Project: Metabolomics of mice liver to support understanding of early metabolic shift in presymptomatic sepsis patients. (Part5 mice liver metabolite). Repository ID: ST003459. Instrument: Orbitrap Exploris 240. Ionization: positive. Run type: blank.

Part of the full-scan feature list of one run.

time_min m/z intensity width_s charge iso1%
6.74 306.191 3.7e5 3 - -
6.74 107.085 2.4e5 12 - -
6.74 194.025 1.2e5 4 - -
6.74 106.086 3.9e4 57 - -
6.74 317.121 3.8e4 9 - -
6.74 75.100 3.7e4 53 - -
6.74 138.055 3.1e4 6 - -
6.74 231.086 2.9e4 6 - -
6.75 206.154 4.7e5 3 1 16
6.75 123.117 3.4e5 4 - -
6.75 310.150 3.4e5 5 1 11
6.75 209.115 2.9e5 4 - -
6.75 262.839 4.0e4 4 - -
6.75 225.148 2.3e4 6 - -
6.77 460.275 2.6e5 3 - -
6.77 550.344 9.4e4 3 - -
6.77 175.133 4.7e4 5 - -
6.77 130.123 4.2e4 29 - -
6.77 210.170 3.4e4 4 - -
6.77 185.128 2.8e4 5 - -
6.78 233.102 4.0e5 5 - -
6.78 117.091 2.8e5 7 - -
6.78 187.096 2.4e5 3 - -
6.78 293.123 2.1e5 5 - -
6.78 204.123 1.1e5 3 - -
6.78 137.060 8.8e4 3 - -
6.78 267.084 8.7e4 3 - -
6.78 331.079 8.2e4 5 - -
6.78 324.165 7.0e4 5 - -
6.78 201.160 5.6e4 4 - -
6.78 221.115 4.0e4 4 - -
6.78 198.113 3.5e4 25 - -
6.78 199.133 3.3e4 9 - -
6.78 170.081 3.0e4 7 - -
6.78 600.698 2.8e4 5 - -
6.78 269.211 2.6e4 12 - -
6.78 253.216 2.5e4 4 - -
6.78 285.132 2.4e4 5 - -
6.79 311.686 1.3e5 3 - -
6.79 346.324 1.1e5 3 3 82
